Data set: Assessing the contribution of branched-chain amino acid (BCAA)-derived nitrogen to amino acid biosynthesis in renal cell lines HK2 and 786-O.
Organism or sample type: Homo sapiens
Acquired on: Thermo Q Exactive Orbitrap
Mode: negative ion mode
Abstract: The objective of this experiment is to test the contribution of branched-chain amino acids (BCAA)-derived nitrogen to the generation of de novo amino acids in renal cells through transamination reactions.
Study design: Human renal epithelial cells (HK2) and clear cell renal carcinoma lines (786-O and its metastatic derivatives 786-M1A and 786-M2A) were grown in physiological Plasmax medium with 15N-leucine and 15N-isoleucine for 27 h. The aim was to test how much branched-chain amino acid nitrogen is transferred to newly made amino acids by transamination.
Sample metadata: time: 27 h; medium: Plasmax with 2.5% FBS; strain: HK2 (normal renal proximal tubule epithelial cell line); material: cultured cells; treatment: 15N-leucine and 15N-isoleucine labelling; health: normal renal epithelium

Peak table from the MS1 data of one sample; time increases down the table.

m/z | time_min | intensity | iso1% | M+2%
180.980 | 12.90 | 5.7e4 | - | -
96.959 | 12.92 | 3.0e5 | - | -
456.845 | 12.92 | 1.1e5 | - | -
576.803 | 12.92 | 7.6e4 | - | -
461.025 | 12.92 | 5.5e4 | - | -
140.966 | 12.92 | 5.5e4 | - | -
105.936 | 12.94 | 6.1e5 | - | -
554.822 | 12.94 | 1.5e5 | - | -
124.121 | 12.94 | 7.6e4 | - | -
158.009 | 12.94 | 6.1e4 | - | -
548.804 | 12.94 | 5.5e4 | - | -
156.948 | 12.94 | 5.2e4 | - | -
94.993 | 12.96 | 8.7e4 | - | -
674.779 | 12.96 | 6.8e4 | - | -
85.029 | 12.98 | 2.1e5 | - | -
289.067 | 12.98 | 1.4e5 | - | -
114.936 | 12.98 | 1.1e5 | - | -
135.970 | 12.98 | 9.1e4 | - | -
214.832 | 12.98 | 7.7e4 | - | -
668.763 | 12.98 | 5.7e4 | - | -
84.009 | 13.00 | 6.4e5 | 7 | -
125.900 | 13.00 | 2.1e5 | - | -
209.029 | 13.00 | 1.4e5 | - | -
186.964 | 13.00 | 1.3e5 | - | -
332.890 | 13.00 | 5.7e4 | - | -
294.178 | 13.00 | 5.3e4 | - | -
403.991 | 13.00 | 4.9e4 | - | -
402.994 | 13.02 | 3.9e5 | - | -
354.837 | 13.02 | 3.4e5 | 22 | -
236.022 | 13.02 | 1.7e5 | - | -
296.819 | 13.02 | 6.1e4 | - | -
282.962 | 13.04 | 2.8e5 | - | -
338.065 | 13.04 | 1.1e5 | - | -
219.185 | 13.04 | 9.0e4 | - | -
414.804 | 13.04 | 7.4e4 | - | -
93.019 | 13.04 | 5.5e4 | - | -
596.777 | 13.04 | 5.4e4 | - | -
178.880 | 13.04 | 4.9e4 | - | -
744.082 | 13.06 | 2.2e5 | 42 | -
480.980 | 13.06 | 8.4e4 | - | -
478.827 | 13.06 | 6.1e4 | - | -
570.786 | 13.06 | 5.6e4 | - | -
371.537 | 13.09 | 4.4e5 | 30 | -
238.910 | 13.09 | 1.4e5 | - | -
450.828 | 13.09 | 5.6e4 | - | -
154.965 | 13.11 | 8.6e5 | - | -
138.970 | 13.11 | 5.2e5 | - | -
85.029 | 13.11 | 3.4e5 | - | -
284.910 | 13.11 | 1.7e5 | - | -
94.993 | 13.11 | 9.9e4 | - | -
234.007 | 13.11 | 6.3e4 | - | -
176.943 | 13.11 | 6.1e4 | - | -
199.133 | 13.11 | 6.0e4 | - | -
166.040 | 13.11 | 5.3e4 | - | -
125.899 | 13.13 | 1.9e5 | - | -
196.866 | 13.13 | 1.7e5 | - | -
275.088 | 13.13 | 8.0e4 | - | -
98.956 | 13.15 | 8.8e5 | - | -
116.928 | 13.15 | 4.9e5 | - | -
282.952 | 13.15 | 4.1e5 | - | -
194.927 | 13.15 | 3.6e5 | - | -
174.937 | 13.15 | 2.9e5 | - | -
254.903 | 13.15 | 2.7e5 | - | -
196.885 | 13.15 | 2.5e5 | - | -
588.073 | 13.15 | 2.3e5 | 25 | -
219.163 | 13.15 | 9.0e4 | - | -
185.988 | 13.15 | 6.2e4 | - | -
350.890 | 13.15 | 5.6e4 | - | -
314.895 | 13.15 | 5.6e4 | - | -
118.942 | 13.17 | 1.5e5 | - | -
98.967 | 13.17 | 1.5e5 | - | -
252.914 | 13.17 | 9.4e4 | - | -
272.913 | 13.17 | 9.3e4 | - | -
84.009 | 13.19 | 5.7e5 | - | -
85.029 | 13.19 | 4.1e5 | - | -
367.017 | 13.19 | 3.8e5 | - | -
611.143 | 13.19 | 2.0e5 | 50 | 23
216.918 | 13.19 | 9.5e4 | - | -
116.928 | 13.21 | 5.1e5 | - | -
264.942 | 13.21 | 3.4e5 | - | -
88.040 | 13.21 | 3.0e5 | - | -
305.068 | 13.21 | 9.8e4 | - | -
176.926 | 13.21 | 7.1e4 | - | -
226.941 | 13.21 | 5.4e4 | - | -
84.009 | 13.23 | 6.2e5 | - | -
264.951 | 13.23 | 2.4e5 | - | -
266.899 | 13.23 | 2.4e5 | - | -
261.072 | 13.23 | 1.9e5 | - | -
324.918 | 13.23 | 1.5e5 | - | -
244.951 | 13.23 | 1.3e5 | - | -
368.013 | 13.23 | 9.3e4 | - | -
334.838 | 13.23 | 6.0e4 | - | -
348.901 | 13.23 | 5.7e4 | - | -
592.767 | 13.23 | 5.7e4 | - | -
219.102 | 13.23 | 5.3e4 | - | -
96.966 | 13.25 | 1.6e5 | - | -
234.157 | 13.25 | 9.9e4 | - | -
352.967 | 13.25 | 7.7e4 | - | -
114.936 | 13.25 | 7.0e4 | - | -
129.092 | 13.27 | 5.0e5 | - | -
247.056 | 13.27 | 3.8e5 | - | -
275.871 | 13.27 | 2.0e5 | - | -
116.035 | 13.27 | 1.1e5 | - | -
603.964 | 13.27 | 8.4e4 | - | -
322.929 | 13.27 | 7.8e4 | - | -
229.046 | 13.27 | 7.3e4 | - | -
306.907 | 13.27 | 5.6e4 | - | -
527.954 | 13.30 | 5.8e5 | 37 | 22
246.061 | 13.30 | 1.3e5 | - | -
402.010 | 13.30 | 1.1e5 | - | -
248.053 | 13.30 | 8.9e4 | - | -
213.185 | 13.32 | 8.5e4 | - | -
625.945 | 13.32 | 7.5e4 | - | -
374.833 | 13.32 | 5.1e4 | - | -
88.988 | 13.34 | 3.2e5 | - | -
263.474 | 13.34 | 2.1e5 | - | -
228.920 | 13.34 | 9.9e4 | - | -
274.056 | 13.34 | 9.4e4 | - | -
543.934 | 13.34 | 7.4e4 | - | -
352.849 | 13.36 | 3.7e5 | 20 | 7
392.856 | 13.36 | 5.7e4 | - | -
84.009 | 13.38 | 5.6e5 | - | -
118.951 | 13.38 | 3.6e5 | - | -
335.100 | 13.38 | 6.9e4 | - | -
93.019 | 13.38 | 5.5e4 | - | -
170.996 | 13.40 | 4.6e5 | - | -
312.890 | 13.40 | 1.4e5 | 18 | -
430.826 | 13.40 | 8.3e4 | - | -
153.071 | 13.40 | 6.3e4 | - | -
195.050 | 13.40 | 6.1e4 | - | -
390.867 | 13.40 | 5.2e4 | - | -
111.008 | 13.42 | 6.5e5 | - | -
330.901 | 13.42 | 1.4e5 | - | -
276.869 | 13.42 | 6.9e4 | - | -
275.017 | 13.42 | 6.3e4 | - | -
346.055 | 13.42 | 5.6e4 | - | -
252.923 | 13.44 | 3.6e5 | - | -
125.900 | 13.44 | 1.8e5 | - | -
94.993 | 13.44 | 1.7e5 | - | -
96.966 | 13.44 | 1.2e5 | - | -
427.017 | 13.44 | 8.6e4 | - | -
99.925 | 13.44 | 8.0e4 | - | -
195.991 | 13.44 | 6.8e4 | - | -
80.916 | 13.49 | 1.8e5 | - | -
290.967 | 13.49 | 7.3e4 | - | -
189.040 | 13.49 | 7.1e4 | - | -
262.056 | 13.51 | 3.2e5 | 10 | -
98.024 | 13.51 | 2.6e5 | - | -
85.029 | 13.51 | 2.2e5 | - | -
127.076 | 13.51 | 1.3e5 | - | -
263.053 | 13.51 | 7.5e4 | - | -
545.967 | 13.51 | 7.0e4 | 26 | -
133.086 | 13.51 | 5.8e4 | - | -
264.473 | 13.51 | 5.7e4 | - | -
147.029 | 13.53 | 1.9e5 | - | -
191.045 | 13.53 | 1.7e5 | - | -
76.970 | 13.53 | 1.6e5 | - | -
244.045 | 13.53 | 7.4e4 | - | -
96.960 | 13.55 | 8.3e5 | - | -
87.008 | 13.55 | 2.2e5 | - | -
80.965 | 13.55 | 1.6e5 | - | -
175.024 | 13.55 | 7.7e4 | - | -
184.954 | 13.55 | 7.5e4 | - | -
254.874 | 13.55 | 7.2e4 | - | -
191.026 | 13.57 | 2.4e5 | - | -
191.007 | 13.57 | 1.9e5 | - | -
260.891 | 13.57 | 1.5e5 | - | -
290.944 | 13.57 | 1.2e5 | - | -
238.108 | 13.57 | 4.9e4 | - | -
604.068 | 13.59 | 1.4e5 | - | -
205.034 | 13.59 | 1.3e5 | - | -
263.974 | 13.59 | 7.1e4 | - | -
372.970 | 13.59 | 7.1e4 | - | -
121.065 | 13.59 | 5.7e4 | - | -
103.999 | 13.61 | 5.0e5 | - | -
87.008 | 13.61 | 2.1e5 | - | -
158.943 | 13.61 | 2.1e5 | - | -
125.900 | 13.61 | 2.0e5 | - | -
126.905 | 13.61 | 8.8e4 | - | -
155.071 | 13.61 | 6.4e4 | - | -
219.142 | 13.61 | 5.0e4 | - | -
88.040 | 13.64 | 2.6e5 | - | -
80.916 | 13.64 | 1.9e5 | - | -
294.992 | 13.64 | 1.9e5 | - | -
157.050 | 13.64 | 5.6e4 | - | -
138.019 | 13.66 | 6.2e5 | 12 | -
112.012 | 13.66 | 1.6e5 | - | -
191.002 | 13.66 | 7.5e4 | - | -
191.046 | 13.68 | 1.8e5 | - | -
209.009 | 13.68 | 5.9e4 | - | -
396.815 | 13.68 | 5.2e4 | - | -
96.960 | 13.70 | 4.3e5 | - | -
304.078 | 13.70 | 9.8e4 | - | -
300.884 | 13.70 | 8.1e4 | - | -
316.849 | 13.70 | 7.1e4 | - | -
121.029 | 13.72 | 7.7e5 | - | -
96.966 | 13.72 | 9.7e4 | - | -
358.868 | 13.72 | 8.9e4 | - | -
131.034 | 13.72 | 6.4e4 | - | -
125.900 | 13.74 | 2.2e5 | - | -
80.916 | 13.74 | 2.1e5 | - | -
219.163 | 13.74 | 8.9e4 | - | -
129.092 | 13.76 | 4.7e5 | 10 | -
78.919 | 13.76 | 1.6e5 | - | -
191.032 | 13.76 | 1.3e5 | - | -
103.040 | 13.76 | 9.8e4 | - | -
140.071 | 13.76 | 5.9e4 | - | -
138.019 | 13.79 | 6.1e5 | - | -
147.029 | 13.79 | 2.4e5 | - | -
154.998 | 13.79 | 9.5e4 | - | -
380.850 | 13.79 | 7.0e4 | - | -
75.008 | 13.79 | 5.8e4 | - | -
100.040 | 13.79 | 5.4e4 | - | -
102.056 | 13.81 | 2.6e5 | - | -
191.035 | 13.81 | 6.2e4 | - | -
293.996 | 13.81 | 5.3e4 | - | -
78.959 | 13.85 | 8.3e5 | - | -
125.899 | 13.85 | 1.7e5 | - | -
190.991 | 13.85 | 1.6e5 | - | -
505.929 | 13.85 | 5.3e4 | - | -
180.841 | 13.85 | 5.1e4 | - | -
103.999 | 13.87 | 5.2e5 | - | -
80.916 | 13.87 | 1.9e5 | - | -
78.919 | 13.87 | 1.6e5 | - | -
192.919 | 13.87 | 1.4e5 | - | -
219.185 | 13.87 | 7.5e4 | - | -
114.936 | 13.87 | 7.5e4 | - | -
442.016 | 13.87 | 6.2e4 | - | -
153.071 | 13.87 | 5.9e4 | - | -
264.160 | 13.87 | 5.6e4 | - | -
178.843 | 13.87 | 5.2e4 | - | -
121.029 | 13.89 | 8.1e5 | - | -
84.009 | 13.89 | 6.6e5 | - | -
248.022 | 13.89 | 3.7e5 | - | -
422.086 | 13.89 | 3.4e5 | 10 | -
117.928 | 13.89 | 1.8e5 | - | -
204.033 | 13.89 | 1.8e5 | - | -
122.024 | 13.89 | 5.6e4 | - | -
113.060 | 13.91 | 7.8e4 | - | -
266.740 | 13.91 | 6.2e4 | - | -
135.056 | 13.93 | 8.8e4 | - | -
99.925 | 13.95 | 1.3e5 | - | -
239.139 | 13.97 | 4.1e5 | - | -
80.916 | 13.97 | 2.3e5 | - | -
96.978 | 13.97 | 1.7e5 | - | -
132.030 | 13.97 | 6.5e4 | - | -
94.993 | 13.99 | 2.5e5 | - | -
143.915 | 13.99 | 2.3e5 | - | -
87.008 | 13.99 | 1.6e5 | - | -
194.895 | 13.99 | 5.0e4 | - | -
78.919 | 14.02 | 1.7e5 | - | -
219.164 | 14.02 | 9.4e4 | - | -
120.045 | 14.02 | 6.3e4 | - | -
484.963 | 14.02 | 5.8e4 | - | -
93.019 | 14.02 | 5.7e4 | - | -
78.959 | 14.04 | 6.6e5 | - | -
579.026 | 14.04 | 5.0e5 | 22 | 8
238.127 | 14.04 | 1.2e5 | - | -
189.076 | 14.04 | 5.4e4 | - | -
123.902 | 14.06 | 5.7e5 | - | -
254.881 | 14.06 | 2.6e5 | - | -
80.917 | 14.06 | 2.4e5 | - | -
88.040 | 14.06 | 2.3e5 | - | -
142.917 | 14.06 | 1.8e5 | - | -
125.900 | 14.06 | 1.7e5 | - | -
504.928 | 14.06 | 1.6e5 | - | -
274.880 | 14.06 | 1.3e5 | - | -
332.858 | 14.06 | 1.0e5 | - | -
194.901 | 14.06 | 9.8e4 | - | -
330.860 | 14.06 | 9.7e4 | - | -
251.961 | 14.06 | 8.3e4 | - | -
161.045 | 14.06 | 6.2e4 | - | -
105.936 | 14.08 | 6.8e5 | - | -
78.919 | 14.08 | 2.0e5 | - | -
294.867 | 14.08 | 6.6e4 | - | -
252.883 | 14.10 | 2.3e5 | - | -
144.975 | 14.12 | 3.9e5 | - | -
350.860 | 14.12 | 2.1e5 | 29 | 13
140.919 | 14.12 | 1.7e5 | - | -
94.993 | 14.14 | 2.4e5 | - | -
125.900 | 14.14 | 1.9e5 | - | -
134.894 | 14.16 | 9.8e4 | - | -
270.888 | 14.16 | 7.8e4 | - | -
212.834 | 14.16 | 7.1e4 | - | -
96.977 | 14.19 | 2.1e5 | - | -
219.186 | 14.19 | 7.2e4 | - | -
99.925 | 14.21 | 1.3e5 | - | -
402.832 | 14.21 | 5.6e4 | - | -
314.930 | 14.21 | 4.9e4 | - | -
129.092 | 14.23 | 4.3e5 | - | -
78.919 | 14.23 | 1.9e5 | - | -
157.123 | 14.25 | 8.9e5 | - | -
144.975 | 14.27 | 4.0e5 | - | -
138.019 | 14.30 | 6.0e5 | - | -
129.092 | 14.30 | 4.3e5 | - | -
219.186 | 14.30 | 7.5e4 | - | -
98.024 | 14.34 | 2.2e5 | - | -
131.082 | 14.34 | 1.2e5 | - | -
125.900 | 14.38 | 1.5e5 | - | -
194.895 | 14.40 | 4.9e4 | - | -
117.928 | 14.42 | 2.7e5 | - | -
99.925 | 14.42 | 1.2e5 | - | -
143.107 | 14.45 | 9.1e5 | - | -
88.040 | 14.45 | 2.0e5 | - | -
268.739 | 14.45 | 5.7e4 | - | -
194.895 | 14.47 | 5.5e4 | - | -
98.024 | 14.53 | 2.5e5 | - | -
88.040 | 14.53 | 2.1e5 | - | -
125.900 | 14.53 | 1.3e5 | - | -
80.917 | 14.56 | 2.5e5 | - | -
118.918 | 14.56 | 1.4e5 | - | -
481.976 | 14.58 | 2.8e5 | - | -
102.056 | 14.58 | 2.4e5 | - | -
219.186 | 14.58 | 7.4e4 | - | -
188.092 | 14.58 | 5.8e4 | - | -
194.914 | 14.58 | 5.3e4 | - | -
117.928 | 14.60 | 3.4e5 | - | -
114.056 | 14.60 | 1.7e5 | - | -
196.903 | 14.62 | 3.2e5 | - | -
96.978 | 14.62 | 2.0e5 | - | -
137.035 | 14.64 | 5.7e4 | - | -
78.919 | 14.66 | 1.9e5 | - | -
209.008 | 14.66 | 1.5e5 | - | -
157.123 | 14.68 | 8.7e5 | - | -
321.058 | 14.68 | 8.0e5 | 18 | -
273.882 | 14.68 | 3.2e5 | - | -
80.917 | 14.68 | 2.3e5 | - | -
303.048 | 14.68 | 2.3e5 | - | -
125.900 | 14.68 | 1.5e5 | - | -
192.911 | 14.71 | 4.3e5 | - | -
235.953 | 14.71 | 3.8e5 | - | -
313.930 | 14.71 | 2.7e5 | - | -
342.043 | 14.71 | 1.9e5 | - | -
159.527 | 14.71 | 1.7e5 | - | -
240.051 | 14.71 | 1.7e5 | 16 | -
216.051 | 14.71 | 1.6e5 | - | -
99.925 | 14.71 | 1.3e5 | - | -
102.056 | 14.73 | 2.1e5 | - | -
170.082 | 14.73 | 6.3e4 | - | -
144.975 | 14.77 | 4.3e5 | - | -
240.143 | 14.77 | 6.6e4 | - | -
129.092 | 14.79 | 4.0e5 | - | -
194.914 | 14.79 | 5.3e4 | - | -
96.977 | 14.81 | 2.1e5 | - | -
219.185 | 14.81 | 6.7e4 | - | -
118.926 | 14.83 | 1.0e5 | - | -
94.993 | 14.86 | 3.7e5 | - | -
78.959 | 14.88 | 3.6e5 | - | -
338.988 | 14.88 | 1.9e5 | - | -
382.821 | 14.88 | 5.4e4 | - | -
129.092 | 14.92 | 4.0e5 | - | -
80.917 | 14.92 | 2.1e5 | - | -
99.925 | 14.92 | 1.3e5 | - | -
94.993 | 14.94 | 3.5e5 | - | -
78.919 | 14.94 | 1.6e5 | - | -
84.009 | 14.99 | 5.5e5 | - | -
219.184 | 14.99 | 7.6e4 | - | -
78.919 | 15.01 | 1.8e5 | - | -
125.900 | 15.01 | 1.6e5 | - | -
280.872 | 15.01 | 1.0e5 | - | -
485.198 | 15.01 | 7.2e4 | - | -
144.975 | 15.03 | 4.0e5 | - | -
132.923 | 15.03 | 8.4e4 | - | -
252.485 | 15.03 | 6.4e4 | - | -
156.942 | 15.08 | 4.9e5 | - | -
94.993 | 15.08 | 4.0e5 | - | -
105.936 | 15.10 | 6.5e5 | - | -
117.928 | 15.10 | 3.1e5 | - | -
144.975 | 15.17 | 4.3e5 | - | -
94.993 | 15.17 | 3.9e5 | - | -
78.959 | 15.17 | 3.3e5 | - | -
76.970 | 15.17 | 2.1e5 | - | -
258.890 | 15.17 | 1.0e5 | - | -
78.919 | 15.19 | 1.8e5 | - | -
125.900 | 15.19 | 1.6e5 | - | -
521.982 | 15.19 | 1.5e5 | - | -
99.925 | 15.19 | 1.2e5 | - | -
154.036 | 15.19 | 5.6e4 | - | -
96.977 | 15.21 | 2.3e5 | - | -
145.098 | 15.23 | 8.2e5 | 6 | -
232.924 | 15.23 | 3.6e5 | - | -
151.039 | 15.23 | 1.2e5 | - | -
115.920 | 15.23 | 8.2e4 | - | -
294.178 | 15.23 | 5.6e4 | - | -
94.993 | 15.27 | 4.7e5 | - | -
98.024 | 15.27 | 2.4e5 | - | -
96.960 | 15.27 | 1.3e5 | - | -
233.923 | 15.27 | 5.7e4 | - | -
156.066 | 15.30 | 4.9e4 | - | -
154.947 | 15.32 | 5.0e5 | - | -
121.029 | 15.34 | 7.2e5 | - | -
138.019 | 15.34 | 6.1e5 | - | -
156.942 | 15.34 | 5.6e5 | - | -
84.009 | 15.34 | 5.6e5 | - | -
117.019 | 15.34 | 1.3e5 | - | -
155.946 | 15.34 | 5.4e4 | - | -
105.936 | 15.36 | 7.1e5 | - | -
107.934 | 15.36 | 3.1e5 | - | -
173.957 | 15.36 | 2.7e5 | - | -
164.035 | 15.36 | 1.8e5 | - | -
